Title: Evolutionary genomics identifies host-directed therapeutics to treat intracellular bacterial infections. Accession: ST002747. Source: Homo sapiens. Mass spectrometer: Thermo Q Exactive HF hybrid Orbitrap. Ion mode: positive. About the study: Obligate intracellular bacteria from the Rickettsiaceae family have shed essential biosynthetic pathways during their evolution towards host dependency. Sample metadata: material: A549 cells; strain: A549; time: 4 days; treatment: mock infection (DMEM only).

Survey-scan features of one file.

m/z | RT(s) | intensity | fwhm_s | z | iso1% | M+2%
894.7030 | 614 | 1.2e6 | 16 | - | - | -
877.7256 | 615 | 9.5e6 | 18 | 1 | 53 | 21
601.5187 | 615 | 1.9e6 | 12 | 1 | 50 | -
866.7593 | 615 | 1.5e6 | 6 | 1 | 46 | -
752.7122 | 615 | 9.2e5 | 5 | - | - | -
1024.8305 | 615 | 3.3e6 | 6 | 1 | 73 | -
929.7819 | 615 | 1.1e6 | 4 | - | - | -
573.4879 | 616 | 2.5e6 | 9 | - | - | -
873.6740 | 616 | 1.5e6 | 13 | - | - | -
652.6714 | 616 | 8.7e5 | 17 | - | - | -
960.8004 | 616 | 2.1e6 | 11 | 1 | 78 | -
1427.9925 | 616 | 1.6e6 | 6 | 1 | 80 | -
986.8173 | 616 | 1.6e6 | 7 | 1 | 66 | -
902.7299 | 616 | 1.3e6 | 18 | - | - | -
783.7250 | 617 | 9.4e5 | 9 | - | - | -
967.8519 | 617 | 3.1e6 | 5 | - | - | -
981.8662 | 617 | 3.0e6 | 7 | - | - | -
301.7864 | 617 | 2.9e6 | 4 | - | - | -
1406.0106 | 617 | 2.2e6 | 5 | 1 | 82 | 49
872.6706 | 617 | 2.2e6 | 16 | - | - | -
1050.8476 | 617 | 1.6e6 | 7 | 1 | 64 | -
944.7196 | 617 | 9.2e5 | 5 | - | - | -
577.5189 | 618 | 2.8e6 | 7 | - | - | -
901.7253 | 618 | 1.8e6 | 20 | - | - | -
872.6901 | 618 | 1.5e6 | 11 | - | - | -
1455.0120 | 618 | 1.2e6 | 7 | 1 | 78 | -
355.2880 | 618 | 7.9e5 | 12 | - | - | -
914.8058 | 618 | 2.7e6 | 10 | - | - | -
230.9497 | 618 | 1.1e6 | 7 | - | - | -
910.7855 | 619 | 8.1e6 | 16 | 1 | 68 | -
927.7414 | 619 | 6.7e6 | 7 | 1 | 62 | -
928.8305 | 619 | 5.1e6 | 18 | - | - | -
978.8476 | 619 | 2.9e6 | 7 | 1 | 64 | -
230.6917 | 619 | 1.9e6 | 6 | - | - | -
230.6990 | 619 | 1.8e6 | 6 | - | - | -
782.7233 | 619 | 1.8e6 | 10 | - | - | -
1454.0070 | 619 | 1.7e6 | 8 | - | - | -
852.7469 | 619 | 1.7e6 | 4 | - | - | -
853.7498 | 619 | 1.6e6 | 4 | - | - | -
230.9426 | 619 | 1.3e6 | 7 | - | - | -
